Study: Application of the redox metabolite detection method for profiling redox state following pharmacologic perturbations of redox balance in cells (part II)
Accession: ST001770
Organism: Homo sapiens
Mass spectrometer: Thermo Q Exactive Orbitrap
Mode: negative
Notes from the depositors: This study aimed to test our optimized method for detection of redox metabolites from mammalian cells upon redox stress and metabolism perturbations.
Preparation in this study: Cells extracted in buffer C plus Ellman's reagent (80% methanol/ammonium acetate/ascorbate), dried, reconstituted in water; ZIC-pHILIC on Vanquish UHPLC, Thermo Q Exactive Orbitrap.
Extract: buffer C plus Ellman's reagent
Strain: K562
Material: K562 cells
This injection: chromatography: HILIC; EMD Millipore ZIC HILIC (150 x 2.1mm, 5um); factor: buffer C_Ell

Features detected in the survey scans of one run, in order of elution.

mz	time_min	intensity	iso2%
421.227	6.43	4.4e5	-
253.050	6.43	4.0e5	-
161.009	6.43	3.8e5	-
408.091	6.43	3.5e5	-
576.080	6.43	3.4e5	-
595.976	6.43	3.4e5	-
342.984	6.43	3.3e5	-
760.968	6.43	2.8e5	-
790.942	6.43	2.7e5	-
91.249	6.43	2.4e5	-
291.009	6.43	2.4e5	-
253.095	6.43	2.2e5	-
183.993	6.43	1.9e5	-
406.994	6.43	1.8e5	-
465.919	6.43	1.6e5	-
586.995	6.43	1.6e5	-
159.997	6.43	1.6e5	-
322.115	6.43	1.5e5	-
294.994	6.43	1.3e5	-
531.980	6.43	1.1e5	-
521.008	6.45	6.4e5	-
292.011	6.45	3.5e5	-
557.020	6.45	2.6e5	-
347.038	6.45	2.5e5	-
345.022	6.45	1.7e5	-
248.021	6.45	1.6e5	-
598.971	6.45	5.8e4	-
239.060	6.47	9.2e5	-
389.012	6.47	6.0e5	-
181.992	6.47	4.9e5	-
365.036	6.47	4.3e5	-
123.015	6.47	4.3e5	-
187.073	6.47	3.9e5	-
408.106	6.47	3.0e5	-
336.058	6.47	3.0e5	-
464.917	6.47	2.7e5	-
368.983	6.47	2.5e5	-
240.013	6.47	2.1e5	-
565.005	6.47	2.1e5	-
229.003	6.47	2.0e5	-
381.032	6.47	2.0e5	-
391.034	6.47	1.9e5	-
325.042	6.47	1.6e5	-
323.037	6.47	1.6e5	-
579.001	6.47	1.3e5	-
244.007	6.47	1.2e5	-
283.069	6.47	1.2e5	-
550.982	6.47	1.1e5	-
298.157	6.47	9.8e4	-
426.969	6.47	9.3e4	-
323.063	6.47	9.1e4	-
422.005	6.47	8.9e4	-
364.039	6.47	8.5e4	-
365.176	6.47	8.4e4	-
576.985	6.47	8.3e4	-
277.944	6.47	8.1e4	-
419.988	6.47	8.0e4	-
291.036	6.47	8.0e4	-
351.960	6.47	7.1e4	-
346.060	6.47	6.6e4	-
425.003	6.47	6.5e4	-
295.025	6.47	6.3e4	-
279.233	6.47	6.2e4	-
231.052	6.47	5.8e4	-
144.030	6.50	5.2e5	-
136.041	6.50	3.4e5	-
471.951	6.50	2.9e5	-
449.969	6.50	2.7e5	-
126.020	6.50	2.3e5	-
115.040	6.50	1.4e5	-
273.985	6.50	9.0e4	-
390.038	6.50	7.1e4	-
340.204	6.50	5.9e4	-
556.930	6.52	6.1e4	-
166.055	6.54	9.7e5	-
146.966	6.54	7.1e5	-
74.025	6.54	3.3e5	-
203.020	6.54	2.8e5	-
273.077	6.54	1.6e5	-
253.032	6.54	1.5e5	-
104.035	6.54	1.4e5	-
173.057	6.54	9.6e4	-
394.993	6.54	8.1e4	-
84.046	6.54	6.6e4	-
326.926	6.54	6.1e4	-
288.930	6.54	6.0e4	-
86.000	6.54	5.6e4	-
501.925	6.56	5.5e4	-
116.035	6.58	7.1e5	-
231.024	6.58	3.4e5	-
81.046	6.58	2.9e5	-
168.028	6.58	1.7e5	-
137.941	6.58	1.3e5	-
183.987	6.58	1.0e5	-
203.104	6.58	9.6e4	-
199.098	6.58	9.0e4	-
256.094	6.58	8.0e4	-
141.092	6.58	8.0e4	-
158.127	6.58	6.6e4	-
272.026	6.58	6.6e4	-
